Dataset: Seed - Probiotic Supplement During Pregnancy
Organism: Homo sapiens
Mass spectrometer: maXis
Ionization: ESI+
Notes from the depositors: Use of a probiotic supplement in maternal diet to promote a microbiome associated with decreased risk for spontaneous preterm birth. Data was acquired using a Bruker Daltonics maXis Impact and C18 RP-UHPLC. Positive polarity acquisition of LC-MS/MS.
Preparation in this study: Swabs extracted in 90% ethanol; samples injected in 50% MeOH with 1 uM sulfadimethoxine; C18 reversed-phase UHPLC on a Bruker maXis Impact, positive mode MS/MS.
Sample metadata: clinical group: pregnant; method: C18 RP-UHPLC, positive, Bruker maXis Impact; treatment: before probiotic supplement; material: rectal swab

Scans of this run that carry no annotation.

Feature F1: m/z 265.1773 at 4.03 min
145.063 ... 999; 190.062 ... 961; 173.058 ... 798; 217.085 ... 472; 117.069 ... 424; 156.056 ... 284; 115.052 ... 253; 105.069 ... 184; 155.060 ... 181; 129.068 ... 179; 191.065 ... 129; 205.086 ... 128; 174.063 ... 120; 91.053 ... 116; 145.101 ... 113; 131.084 ... 107; 202.063 ... 104; 119.086 ... 101; 116.057 ... 96; 103.053 ... 94; 93.069 ... 91; 157.063 ... 90

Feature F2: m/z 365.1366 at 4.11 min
365.139 ... 999; 363.179 ... 542; 363.141 ... 429; 363.223 ... 418; 307.157 ... 373; 289.147 ... 239; 249.112 ... 217; 349.200 ... 182; 173.132 ... 166; 191.105 ... 163; 237.159 ... 154; 255.137 ... 138; 307.194 ... 131; 349.164 ... 131; 151.008 ... 124; 237.111 ... 123; 287.136 ... 123; 277.113 ... 119; 279.153 ... 116; 303.118 ... 116; 96.997 ... 115; 159.114 ... 115

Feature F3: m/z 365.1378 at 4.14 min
363.140 ... 999; 365.135 ... 913; 307.160 ... 726; 363.216 ... 711; 363.175 ... 571; 289.148 ... 405; 249.113 ... 362; 323.160 ... 345; 305.215 ... 305; 349.182 ... 292; 305.119 ... 287; 249.145 ... 254; 98.975 ... 229; 321.208 ... 227; 308.155 ... 220; 275.110 ... 214; 123.041 ... 197; 191.064 ... 169; 279.159 ... 169; 178.977 ... 163; 231.105 ... 157; 70.956 ... 153

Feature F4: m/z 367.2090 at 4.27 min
367.209 ... 999; 365.229 ... 229; 365.135 ... 127; 149.059 ... 120; 105.032 ... 106; 211.066 ... 79; 351.215 ... 78; 349.196 ... 68; 307.223 ... 65; 259.133 ... 58; 141.091 ... 58; 117.068 ... 55; 305.147 ... 49; 97.065 ... 47; 123.083 ... 44; 349.170 ... 44; 159.115 ... 41; 247.082 ... 37; 279.153 ... 36; 225.077 ... 34; 229.077 ... 34; 351.182 ... 32

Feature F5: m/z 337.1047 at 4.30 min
335.183 ... 999; 337.104 ... 205; 187.071 ... 58; 202.098 ... 35; 277.175 ... 32; 191.111 ... 24; 131.085 ... 23; 229.075 ... 22; 181.051 ... 21; 193.080 ... 21; 164.084 ... 20; 189.095 ... 20; 197.084 ... 20; 320.243 ... 19; 105.070 ... 19; 81.072 ... 18; 145.063 ... 18; 133.100 ... 18; 141.069 ... 17; 253.106 ... 17; 307.157 ... 17

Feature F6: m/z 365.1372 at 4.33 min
363.215 ... 999; 365.136 ... 802; 349.168 ... 519; 331.157 ... 366; 363.181 ... 314; 251.094 ... 309; 251.125 ... 233; 229.075 ... 223; 243.091 ... 198; 269.107 ... 190; 107.085 ... 189; 287.114 ... 181; 307.186 ... 169; 247.082 ... 138; 149.094 ... 137; 259.098 ... 121; 305.211 ... 120; 255.093 ... 118; 225.082 ... 106; 245.069 ... 101; 249.110 ... 99; 217.098 ... 96

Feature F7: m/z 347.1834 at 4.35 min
347.181 ... 999; 125.096 ... 472; 81.070 ... 332; 119.086 ... 303; 133.100 ... 286; 105.034 ... 265; 147.116 ... 235; 151.111 ... 229; 199.069 ... 225; 211.065 ... 191; 105.069 ... 178; 149.058 ... 158; 345.168 ... 158; 79.055 ... 151; 121.063 ... 151; 185.130 ... 151; 161.098 ... 150; 331.189 ... 140; 261.153 ... 138; 287.111 ... 138; 293.209 ... 138; 287.198 ... 133

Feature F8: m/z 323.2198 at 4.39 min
323.219 ... 999; 321.201 ... 182; 160.991 ... 74; 197.014 ... 32; 321.167 ... 26; 156.076 ... 24; 81.068 ... 23; 93.068 ... 23; 131.084 ... 21; 304.192 ... 21; 105.068 ... 20; 179.001 ... 19; 121.066 ... 16; 133.101 ... 16; 131.930 ... 15; 135.080 ... 15; 171.116 ... 15; 85.065 ... 15; 149.099 ... 14; 191.109 ... 14; 286.179 ... 13; 163.113 ... 12

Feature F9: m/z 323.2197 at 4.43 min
323.221 ... 999; 321.203 ... 319; 160.990 ... 236; 179.000 ... 185; 123.080 ... 88; 197.012 ... 84; 91.055 ... 81; 145.100 ... 64; 105.035 ... 64; 281.119 ... 63; 193.021 ... 56; 321.168 ... 53; 151.075 ... 53; 131.085 ... 50; 95.083 ... 50; 185.052 ... 43; 135.078 ... 41; 142.074 ... 41; 161.093 ... 41; 295.082 ... 41; 119.083 ... 36; 93.068 ... 35

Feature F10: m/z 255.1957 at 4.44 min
160.990 ... 999; 105.033 ... 915; 179.002 ... 631; 197.011 ... 467; 163.076 ... 273; 215.022 ... 162; 95.086 ... 116; 173.046 ... 99; 106.036 ... 94; 175.006 ... 86; 117.001 ... 79; 112.992 ... 75; 147.984 ... 72; 193.018 ... 64; 161.134 ... 61; 93.069 ... 59; 107.083 ... 55; 115.006 ... 54; 77.039 ... 44; 79.054 ... 41; 211.031 ... 41

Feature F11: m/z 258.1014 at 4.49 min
105.033 ... 999; 145.101 ... 398; 160.991 ... 340; 106.036 ... 230; 131.083 ... 229; 143.086 ... 204; 81.067 ... 170; 179.002 ... 159; 93.069 ... 153; 105.071 ... 139; 185.131 ... 134; 175.112 ... 124

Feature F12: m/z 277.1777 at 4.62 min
277.178 ... 999; 275.087 ... 167; 105.070 ... 148; 95.086 ... 93; 91.054 ... 80; 81.067 ... 78; 119.085 ... 78; 131.084 ... 65; 275.214 ... 65; 161.132 ... 62; 171.115 ... 62; 84.959 ... 54

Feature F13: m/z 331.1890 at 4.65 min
331.189 ... 999; 105.069 ... 89; 149.062 ... 84; 175.117 ... 78; 181.051 ... 76; 149.095 ... 72; 233.091 ... 63; 174.082 ... 58; 93.068 ... 54; 107.084 ... 53; 275.199 ... 53; 143.084 ... 52; 123.116 ... 50; 239.097 ... 50; 133.100 ... 49; 135.115 ... 48; 175.073 ... 47; 109.098 ... 46; 171.103 ... 46; 105.034 ... 45; 109.063 ... 45; 161.095 ... 45

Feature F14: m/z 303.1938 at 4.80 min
303.193 ... 999; 95.084 ... 60; 105.067 ... 56; 170.158 ... 50; 179.002 ... 48; 247.089 ... 34; 199.067 ... 33; 239.102 ... 32; 137.056 ... 31; 162.097 ... 30

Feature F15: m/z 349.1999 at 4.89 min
349.199 ... 999; 105.034 ... 422; 347.185 ... 383; 347.215 ... 309; 333.203 ... 142; 121.101 ... 89; 162.002 ... 75; 331.159 ... 75; 149.061 ... 73

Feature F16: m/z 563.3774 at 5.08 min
563.378 ... 999; 561.340 ... 114; 447.277 ... 36; 505.313 ... 20; 363.214 ... 18; 560.322 ... 16; 305.210 ... 12; 279.157 ... 11; 195.099 ... 11; 421.253 ... 11; 145.100 ... 11; 353.204 ... 11; 391.250 ... 10; 547.358 ... 10; 548.338 ... 10; 507.330 ... 10; 261.114 ... 10; 545.349 ... 10; 267.151 ... 10; 445.261 ... 10; 449.289 ... 10; 561.271 ... 10

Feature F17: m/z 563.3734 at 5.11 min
563.367 ... 999; 561.342 ... 412; 447.277 ... 208; 505.311 ... 112; 445.259 ... 62; 338.344 ... 51; 337.198 ... 50; 448.278 ... 47; 363.213 ... 40; 405.258 ... 40; 364.268 ... 37; 561.265 ... 37; 377.226 ... 35; 489.286 ... 33; 503.303 ... 33; 306.214 ... 32; 449.286 ... 32; 259.124 ... 32; 347.223 ... 31; 277.180 ... 31; 421.253 ... 30; 560.340 ... 30

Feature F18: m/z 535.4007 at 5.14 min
535.399 ... 999; 533.380 ... 528; 532.371 ... 64; 291.122 ... 53; 296.220 ... 50; 269.139 ... 35; 333.170 ... 32; 419.167 ... 26; 277.177 ... 26; 319.153 ... 23; 391.213 ... 21; 351.179 ... 21; 233.150 ... 20; 293.142 ... 19; 419.250 ... 19; 139.112 ... 18; 195.099 ... 18; 223.131 ... 18; 223.098 ... 18; 353.205 ... 17; 207.139 ... 17; 291.161 ... 17

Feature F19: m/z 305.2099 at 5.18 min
305.210 ... 999; 303.193 ... 458; 91.056 ... 56; 107.050 ... 42; 109.102 ... 41; 135.080 ... 39; 93.071 ... 37; 79.056 ... 35

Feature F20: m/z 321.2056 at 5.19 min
321.204 ... 999; 319.224 ... 236; 319.187 ... 189; 160.994 ... 78; 109.065 ... 73; 105.072 ... 62; 135.115 ... 44; 105.034 ... 42; 121.098 ... 40; 237.084 ... 39

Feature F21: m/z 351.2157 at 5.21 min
351.214 ... 999; 349.198 ... 266; 335.189 ... 71; 107.050 ... 53; 159.052 ... 45; 183.031 ... 44; 277.149 ... 41

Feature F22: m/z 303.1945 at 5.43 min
303.195 ... 999; 301.176 ... 222; 133.098 ... 73; 107.085 ... 66; 105.031 ... 55; 125.032 ... 54

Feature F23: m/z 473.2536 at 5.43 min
473.252 ... 999; 415.187 ... 208; 163.075 ... 199; 355.168 ... 192; 471.235 ... 114; 149.060 ... 88; 105.033 ... 84; 161.036 ... 81; 149.024 ... 71; 257.101 ... 69; 471.280 ... 52; 243.038 ... 47; 361.128 ... 46; 223.097 ... 38; 295.141 ... 31; 419.147 ... 29; 299.109 ... 27; 301.179 ... 25; 121.100 ... 25; 416.191 ... 24; 151.116 ... 24; 363.083 ... 24

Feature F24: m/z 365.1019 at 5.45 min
365.099 ... 999; 363.216 ... 112; 105.034 ... 57; 133.103 ... 38; 95.050 ... 32; 149.059 ... 30; 180.984 ... 29; 363.267 ... 28; 153.022 ... 28; 165.024 ... 27; 220.157 ... 27; 243.060 ... 26

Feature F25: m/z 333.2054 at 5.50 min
333.204 ... 999; 331.188 ... 74; 198.185 ... 50; 241.111 ... 43; 223.103 ... 26; 147.116 ... 25; 273.182 ... 23; 271.202 ... 21; 95.085 ... 20; 149.060 ... 19; 133.097 ... 16; 259.118 ... 16; 105.033 ... 15; 135.077 ... 14; 135.119 ... 13; 242.116 ... 13; 275.134 ... 12; 119.084 ... 12; 93.067 ... 11; 238.082 ... 11

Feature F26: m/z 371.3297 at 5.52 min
268.265 ... 999; 269.269 ... 146; 293.210 ... 52; 369.262 ... 40; 163.038 ... 40; 211.207 ... 35; 111.118 ... 26; 135.082 ... 25; 157.099 ... 25; 270.271 ... 22; 369.222 ... 20; 105.031 ... 19; 125.098 ... 18

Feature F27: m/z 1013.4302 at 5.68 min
1013.430 ... 999; 953.411 ... 246; 954.409 ... 113; 893.382 ... 60; 955.408 ... 42; 833.372 ... 34; 773.341 ... 22; 894.386 ... 20; 391.236 ... 19; 451.253 ... 16; 774.344 ... 12; 895.395 ... 11; 511.278 ... 10; 653.281 ... 9; 834.382 ... 9; 956.417 ... 8; 1011.430 ... 7; 181.097 ... 6; 392.232 ... 6; 333.185 ... 6; 714.320 ... 6; 331.212 ... 6

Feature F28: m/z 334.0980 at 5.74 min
149.060 ... 999; 105.033 ... 747; 160.991 ... 464; 179.002 ... 324; 197.013 ... 172; 150.063 ... 90; 249.044 ... 66; 106.036 ... 61; 215.024 ... 59; 267.055 ... 45; 180.006 ... 33; 161.994 ... 30; 77.038 ... 28; 147.983 ... 18; 327.056 ... 17; 198.016 ... 16; 151.065 ... 12; 223.028 ... 11; 205.016 ... 11

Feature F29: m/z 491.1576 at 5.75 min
334.098 ... 999; 149.060 ... 860; 105.033 ... 558; 475.110 ... 554; 371.083 ... 220; 160.991 ... 168; 476.113 ... 152; 179.002 ... 112; 335.101 ... 102; 249.044 ... 102; 267.056 ... 99; 150.063 ... 79; 197.013 ... 69; 389.094 ... 64; 106.037 ... 54; 372.086 ... 48; 285.067 ... 40; 345.068 ... 38; 353.071 ... 34; 327.056 ... 33; 477.116 ... 33; 273.078 ... 31

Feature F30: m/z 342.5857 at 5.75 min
105.033 ... 999; 149.060 ... 597; 265.016 ... 142; 220.990 ... 138; 212.986 ... 118; 239.000 ... 110; 106.037 ... 101; 194.975 ... 93; 204.970 ... 87; 283.028 ... 78; 196.954 ... 56; 177.000 ... 55; 150.062 ... 53; 182.975 ... 53; 163.076 ... 33; 77.038 ... 32; 208.960 ... 30; 81.032 ... 29; 240.003 ... 28; 164.964 ... 24; 195.010 ... 23; 200.986 ... 21

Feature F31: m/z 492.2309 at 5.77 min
334.098 ... 999; 149.060 ... 961; 105.033 ... 744; 475.110 ... 586; 371.084 ... 249; 160.991 ... 206; 476.113 ... 183; 179.002 ... 118; 249.045 ... 118; 267.056 ... 111; 197.014 ... 110; 150.063 ... 100; 335.102 ... 88; 285.068 ... 65; 372.086 ... 62; 389.093 ... 59; 106.037 ... 53; 345.064 ... 42; 355.217 ... 40; 353.073 ... 40; 477.115 ... 34; 327.058 ... 32

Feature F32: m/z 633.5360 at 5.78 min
149.060 ... 999; 337.108 ... 796; 319.189 ... 165; 338.112 ... 114; 150.064 ... 100; 319.225 ... 84; 317.213 ... 83; 321.206 ... 79; 317.144 ... 70; 281.251 ... 69; 631.393 ... 64; 399.073 ... 56; 315.125 ... 49; 151.111 ... 48; 334.096 ... 41; 323.223 ... 38; 279.232 ... 38; 299.257 ... 37; 631.336 ... 36; 97.101 ... 35; 318.212 ... 34; 320.192 ... 33

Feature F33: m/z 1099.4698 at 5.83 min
1099.470 ... 999; 1039.448 ... 223; 1040.458 ... 95; 979.427 ... 59; 919.413 ... 40; 1041.451 ... 39; 980.424 ... 27; 337.108 ... 16; 920.405 ... 14; 477.277 ... 12; 859.342 ... 12; 205.120 ... 11; 417.242 ... 11; 859.389 ... 10

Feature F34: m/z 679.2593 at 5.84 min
365.139 ... 999; 337.106 ... 751; 366.142 ... 207; 677.446 ... 177; 338.111 ... 113; 324.252 ... 80; 363.123 ... 62; 365.230 ... 49; 367.248 ... 37; 367.154 ... 31; 337.227 ... 29; 363.214 ... 25; 361.244 ... 24; 381.131 ... 23; 149.061 ... 19; 383.174 ... 19; 335.193 ... 17; 333.205 ... 16; 363.253 ... 16; 368.214 ... 15; 337.168 ... 15; 364.122 ... 15

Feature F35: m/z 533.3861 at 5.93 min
533.386 ... 999; 531.369 ... 182; 530.357 ... 24; 337.108 ... 21; 415.287 ... 21; 515.377 ... 9; 105.033 ... 8; 193.117 ... 6; 151.112 ... 5

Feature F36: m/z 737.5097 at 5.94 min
737.510 ... 999; 735.491 ... 83; 734.326 ... 46; 265.257 ... 44; 243.136 ... 30; 734.430 ... 28; 423.189 ... 22; 133.100 ... 21; 734.383 ... 19; 326.275 ... 19; 424.206 ... 19; 421.203 ... 18; 674.309 ... 17; 425.242 ... 17; 337.109 ... 17; 215.145 ... 16; 734.485 ... 15

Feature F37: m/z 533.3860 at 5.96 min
533.386 ... 999; 531.370 ... 190; 415.286 ... 30; 251.125 ... 15; 416.287 ... 15; 530.355 ... 14; 305.214 ... 11; 149.062 ... 9; 307.192 ... 8; 185.048 ... 7; 345.244 ... 6; 135.119 ... 6; 331.227 ... 6; 303.195 ... 5; 457.293 ... 5; 337.114 ... 5; 389.265 ... 5

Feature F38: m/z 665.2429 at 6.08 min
663.437 ... 999; 357.149 ... 619; 337.106 ... 332; 353.233 ... 317; 351.123 ... 188; 335.218 ... 92; 331.194 ... 80; 149.062 ... 72; 603.421 ... 67; 662.418 ... 59; 359.148 ... 58; 665.252 ... 58; 351.220 ... 53; 663.350 ... 53; 352.124 ... 52; 358.154 ... 51; 663.303 ... 51; 347.215 ... 47; 329.201 ... 45; 338.109 ... 44; 293.180 ... 44; 333.200 ... 43

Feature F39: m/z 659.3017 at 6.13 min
345.183 ... 999; 346.186 ... 207; 337.107 ... 194; 289.121 ... 62; 365.138 ... 42; 657.400 ... 34; 347.190 ... 30; 656.389 ... 29; 338.111 ... 27; 261.111 ... 26; 657.449 ... 25; 335.223 ... 23; 369.203 ... 23; 209.136 ... 23; 265.141 ... 23; 351.214 ... 23; 333.196 ... 22; 656.293 ... 21; 345.114 ... 20; 349.181 ... 20; 135.118 ... 19; 133.084 ... 19

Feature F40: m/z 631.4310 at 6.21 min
335.192 ... 999; 317.181 ... 843; 353.203 ... 300; 365.138 ... 298; 337.107 ... 264; 154.087 ... 179; 318.184 ... 162; 336.196 ... 138; 454.358 ... 127; 337.206 ... 100; 366.142 ... 96; 354.204 ... 87; 142.086 ... 87; 629.404 ... 63; 631.431 ... 61; 172.097 ... 57; 424.352 ... 46; 289.215 ... 46; 355.214 ... 33; 333.150 ... 32; 628.428 ... 30; 338.109 ... 27

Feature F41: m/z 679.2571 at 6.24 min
337.107 ... 999; 365.139 ... 592; 338.111 ... 194; 366.142 ... 162; 676.408 ... 62; 676.908 ... 48; 335.221 ... 33; 677.411 ... 32; 163.076 ... 24; 339.114 ... 21; 367.141 ... 18; 337.201 ... 18; 341.200 ... 14

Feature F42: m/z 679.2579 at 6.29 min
337.107 ... 999; 365.139 ... 771; 676.405 ... 317; 676.905 ... 216; 338.108 ... 179; 371.170 ... 139; 677.404 ... 139; 366.142 ... 90; 677.324 ... 81; 379.117 ... 80; 163.076 ... 74; 679.262 ... 58; 295.079 ... 46; 335.222 ... 39; 133.087 ... 39; 654.395 ... 39; 335.175 ... 37; 618.435 ... 37; 121.065 ... 35; 617.455 ... 33; 621.376 ... 32; 261.104 ... 31

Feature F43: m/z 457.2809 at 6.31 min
457.281 ... 999; 454.195 ... 54; 455.198 ... 25; 313.163 ... 11; 416.358 ... 6; 455.321 ... 5

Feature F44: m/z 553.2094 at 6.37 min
553.210 ... 999; 431.171 ... 198; 333.096 ... 110; 551.329 ... 49; 551.660 ... 41; 432.176 ... 32; 149.059 ... 25; 163.074 ... 19; 105.033 ... 17; 334.102 ... 16; 89.060 ... 13; 121.064 ... 12; 312.292 ... 12; 133.083 ... 11; 106.050 ... 10; 373.134 ... 10; 233.078 ... 9; 493.239 ... 9; 362.131 ... 9; 335.102 ... 8; 177.113 ... 8; 73.028 ... 8

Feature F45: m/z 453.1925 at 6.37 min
453.192 ... 999; 331.155 ... 394; 105.033 ... 83; 332.158 ... 74; 249.047 ... 37; 119.084 ... 29; 163.075 ... 28; 267.054 ... 27; 159.116 ... 22; 273.111 ... 22; 349.062 ... 20; 135.117 ... 19; 81.070 ... 18; 160.994 ... 17; 149.058 ... 15; 285.067 ... 13; 145.099 ... 12; 367.072 ... 12; 163.032 ... 12; 283.172 ... 11; 133.089 ... 11

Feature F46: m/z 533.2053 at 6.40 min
163.076 ... 999; 105.033 ... 814; 503.142 ... 785; 362.130 ... 433; 381.104 ... 360; 399.115 ... 307; 504.145 ... 243; 301.111 ... 225; 160.991 ... 136; 521.154 ... 119; 164.079 ... 113; 179.002 ... 90; 149.060 ... 83; 382.107 ... 82; 106.037 ... 69; 363.132 ... 59; 197.013 ... 58; 400.119 ... 57; 505.150 ... 46; 240.091 ... 46; 531.371 ... 44; 277.078 ... 33

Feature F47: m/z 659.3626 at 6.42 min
365.139 ... 999; 366.142 ... 219; 317.212 ... 29; 367.144 ... 26; 133.085 ... 19; 243.101 ... 17

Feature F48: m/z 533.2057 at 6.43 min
503.142 ... 999; 163.076 ... 888; 105.033 ... 702; 362.130 ... 575; 381.104 ... 370; 399.115 ... 324; 504.145 ... 294; 301.111 ... 268; 521.153 ... 167; 160.991 ... 137; 164.079 ... 96; 179.002 ... 95; 382.108 ... 87; 400.118 ... 79; 363.133 ... 77; 283.029 ... 68; 106.036 ... 68; 505.147 ... 64; 197.013 ... 59; 301.042 ... 53; 319.051 ... 51; 522.155 ... 49

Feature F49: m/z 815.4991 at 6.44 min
815.496 ... 999; 812.989 ... 37; 133.086 ... 35; 812.487 ... 33; 177.113 ... 21; 813.492 ... 19; 89.060 ... 17; 291.234 ... 17; 247.206 ... 14; 124.081 ... 8; 121.064 ... 7; 147.080 ... 7; 155.100 ... 7; 813.990 ... 7; 102.067 ... 6; 365.136 ... 5

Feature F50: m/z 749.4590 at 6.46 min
749.455 ... 999; 133.086 ... 33; 746.445 ... 20; 746.947 ... 18; 89.060 ... 18; 247.208 ... 14; 177.112 ... 14; 291.234 ... 12; 121.065 ... 9; 124.081 ... 9; 747.451 ... 8; 165.091 ... 8; 102.067 ... 6

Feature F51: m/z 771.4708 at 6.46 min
771.468 ... 999; 768.460 ... 20; 133.086 ... 18; 768.961 ... 16; 89.059 ... 14; 177.112 ... 13; 291.234 ... 9; 247.208 ... 9; 365.139 ... 8; 769.464 ... 8; 427.108 ... 7; 121.065 ... 6

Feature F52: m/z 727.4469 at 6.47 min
727.442 ... 999; 133.086 ... 24; 724.434 ... 16; 89.059 ... 13; 247.207 ... 13; 177.113 ... 12; 724.935 ... 11; 291.234 ... 11; 121.065 ... 8; 725.435 ... 6; 165.092 ... 6; 124.080 ... 6; 102.067 ... 5

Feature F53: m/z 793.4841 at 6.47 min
793.482 ... 999; 133.086 ... 23; 790.972 ... 17; 790.477 ... 16; 791.472 ... 12; 89.059 ... 12; 727.441 ... 11; 247.206 ... 10; 365.138 ... 9; 749.456 ... 9; 455.229 ... 9; 291.233 ... 8; 749.953 ... 8; 177.113 ... 6; 727.941 ... 6; 728.447 ... 6; 121.064 ... 5; 124.081 ... 5

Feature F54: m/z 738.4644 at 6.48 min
705.429 ... 999; 705.930 ... 790; 735.432 ... 470; 706.431 ... 440; 133.086 ... 387; 735.931 ... 369; 451.233 ... 330; 407.208 ... 320; 89.059 ... 314; 247.206 ... 293; 144.077 ... 287; 177.113 ... 262; 713.408 ... 245; 166.090 ... 237; 291.232 ... 232; 495.261 ... 224; 713.912 ... 219; 736.431 ... 202; 706.933 ... 153; 188.103 ... 126; 399.291 ... 110; 539.287 ... 104

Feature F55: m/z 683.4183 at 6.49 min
683.416 ... 999; 133.086 ... 20; 680.407 ... 14; 680.909 ... 12; 89.059 ... 9; 291.234 ... 8; 247.208 ... 8; 177.113 ... 7; 121.065 ... 6; 681.411 ... 6; 640.360 ... 6; 124.081 ... 5

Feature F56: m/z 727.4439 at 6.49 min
727.443 ... 999; 724.436 ... 14; 133.086 ... 13; 724.936 ... 12; 177.113 ... 8; 247.207 ... 8; 89.060 ... 8; 725.436 ... 7; 124.081 ... 6; 291.233 ... 6; 121.065 ... 5

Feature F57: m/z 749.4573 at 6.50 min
749.456 ... 999; 133.086 ... 19; 683.416 ... 15; 746.440 ... 14; 746.951 ... 12; 89.059 ... 11; 247.206 ... 10; 747.454 ... 9; 291.233 ... 9; 177.112 ... 8; 705.934 ... 8; 683.918 ... 7; 705.431 ... 7; 409.166 ... 7

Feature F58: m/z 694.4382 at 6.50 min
661.402 ... 999; 661.903 ... 762; 662.404 ... 309; 691.405 ... 280; 133.086 ... 249; 669.386 ... 212; 451.235 ... 207; 669.887 ... 193; 247.207 ... 180; 177.113 ... 174; 407.209 ... 171; 691.904 ... 165; 495.261 ... 145; 89.059 ... 143; 144.078 ... 139; 291.233 ... 135; 662.907 ... 107; 692.404 ... 99; 166.091 ... 96; 690.905 ... 93; 121.065 ... 75; 363.178 ... 68

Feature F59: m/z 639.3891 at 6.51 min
639.388 ... 999; 636.379 ... 19; 133.086 ... 18; 636.881 ... 13; 121.064 ... 9; 89.060 ... 9; 247.207 ... 9; 177.112 ... 8; 637.384 ... 7; 596.335 ... 6; 291.234 ... 6

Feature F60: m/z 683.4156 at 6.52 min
683.414 ... 999; 680.406 ... 15; 133.086 ... 14; 680.907 ... 11; 366.140 ... 8; 365.137 ... 8; 177.112 ... 7; 89.060 ... 6; 121.064 ... 6; 247.206 ... 6; 291.233 ... 5

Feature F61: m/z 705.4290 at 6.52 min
705.428 ... 999; 365.139 ... 166; 366.141 ... 29; 133.085 ... 17; 702.917 ... 11; 702.415 ... 10; 89.059 ... 10; 639.385 ... 9; 703.423 ... 9; 291.233 ... 9; 177.112 ... 9; 121.064 ... 7; 661.399 ... 7; 102.066 ... 6; 247.207 ... 6; 639.891 ... 5; 661.907 ... 5

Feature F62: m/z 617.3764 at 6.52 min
617.374 ... 999; 614.364 ... 16; 540.011 ... 15; 133.086 ... 14; 614.867 ... 14; 121.065 ... 10; 89.059 ... 9; 321.241 ... 9; 615.368 ... 8; 247.207 ... 7; 574.316 ... 6; 291.235 ... 6; 177.113 ... 6

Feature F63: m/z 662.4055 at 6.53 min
662.404 ... 999; 133.086 ... 43; 365.137 ... 41; 659.397 ... 36; 89.059 ... 35; 352.282 ... 25; 177.112 ... 24; 121.064 ... 23; 247.206 ... 22
